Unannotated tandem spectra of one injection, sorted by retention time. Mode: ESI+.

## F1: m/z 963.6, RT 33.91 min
374.6 4
381.2 3
481.2 5
521.2 8
530.6 7
539.3 6
569.4 3
570.2 5
574.1 3
620.2 3
649.7 4
652.8 5
683.4 3
684.2 8
685.1 19
688.3 6
711.3 6
741.4 4
742.8 6
743.5 3
790.1 5
796.5 6
809.6 6
843.6 3
846.6 3
882.4 9
884.4 3
909.2 4
930.1 17
932.4 9
935.2 5
944.6 16
945.6 7
946.4 3
961.6 6
963.4 100

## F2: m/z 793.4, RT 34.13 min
491.2 1
517.2 21
518.1 2
535.2 1
793.3 100

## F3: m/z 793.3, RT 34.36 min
469.2 1
491.2 26
492.2 2
517.1 2
543.2 6
627.1 1
793.3 100

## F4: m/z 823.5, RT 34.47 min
497.2 3
567.2 16
568.2 3
661.3 1
823.4 100

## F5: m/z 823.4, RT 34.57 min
497.3 3
567.2 15
568.2 2
661.4 1
805.3 1
823.4 100

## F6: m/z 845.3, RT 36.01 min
543.2 31
544.2 3
810.4 1
812.2 1
845.4 100

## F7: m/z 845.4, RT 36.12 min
471.3 1
543.2 20
544.2 3
567.4 1
845.4 100

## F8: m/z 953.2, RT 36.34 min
588.0 3
605.2 2
607.9 2
609.2 3
612.6 3
615.1 70
616.2 23
618.1 3
629.1 3
641.9 13
643.1 43
647.0 5
651.1 3
673.1 4
673.9 48
675.0 58
824.2 3
870.9 4
892.5 9
893.2 100
894.1 35
903.2 4
916.2 2
920.2 3
921.3 7
925.0 3
934.2 7
935.3 10
953.4 12

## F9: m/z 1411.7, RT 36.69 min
717.4 11
718.3 1
939.5 7
940.5 2
1083.4 1
1109.6 1
1127.5 9
1128.6 1
1179.7 1
1180.5 1
1189.6 5
1190.7 3
1197.5 4
1321.1 1
1375.6 1
1380.0 1
1392.8 1
1393.8 5
1394.7 2
1411.6 100

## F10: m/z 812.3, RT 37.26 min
312.9 28
400.1 7
448.6 3
463.6 8
486.2 4
497.2 4
530.2 2
535.4 9
555.9 5
557.1 2
572.8 4
577.6 8
584.1 5
585.9 5
586.6 9
587.2 100
599.0 13
604.8 18
614.6 7
636.6 11
670.7 4
695.1 7
696.0 6
753.5 4
766.9 12
793.4 24
794.2 13
812.4 21

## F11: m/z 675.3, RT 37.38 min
447.0 2
448.1 3
480.1 34
481.1 49
482.1 48
548.0 1
656.9 1
675.1 100

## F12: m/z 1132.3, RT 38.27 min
463.2 5
519.0 5
533.4 5
534.1 12
560.1 3
606.9 4
708.7 2
721.3 6
723.1 2
735.9 3
737.2 2
751.1 82
752.0 13
755.0 4
782.1 7
782.9 2
800.3 4
875.6 2
919.8 3
922.7 2
947.1 2
963.1 4
966.2 3
992.3 3
1005.0 2
1023.9 3
1031.2 3
1034.2 2
1040.0 3
1043.1 4
1068.0 2
1071.4 3
1100.2 100
1101.2 33
1114.5 3
1132.3 85

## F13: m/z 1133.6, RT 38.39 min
463.0 4
490.0 5
491.4 2
534.0 4
535.0 3
538.1 2
548.1 4
614.0 3
637.1 4
668.1 3
673.5 2
727.2 5
738.1 3
751.1 8
752.2 30
777.1 4
783.1 2
784.0 4
855.4 2
906.3 3
927.1 3
934.0 2
962.2 4
995.0 3
1012.1 4
1032.1 3
1057.9 5
1061.9 4
1077.2 2
1087.3 5
1100.5 3
1101.2 56
1102.1 27
1103.5 4
1115.6 2
1133.3 100

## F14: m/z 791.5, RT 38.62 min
497.1 3
512.7 2
535.5 5
565.2 4
678.8 1
680.4 5
773.7 5
791.3 100

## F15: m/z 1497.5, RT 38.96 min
466.1 7
569.1 13
607.1 17
675.1 17
717.6 5
760.8 19
767.2 35
815.0 5
1238.1 6
1241.7 6
1302.8 15
1447.3 15
1464.7 3
1465.4 100
1497.4 17

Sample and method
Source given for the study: six distinct collections of cyanobacteria
Instrument: LCQ Classic
Preparation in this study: Cyanobacterial extracts fractionated into nine fractions by polarity; LC-MS/MS on an LCQ Classic.
Fraction: H
Study: Molecular networking as a dereplication strategy-Figure 3
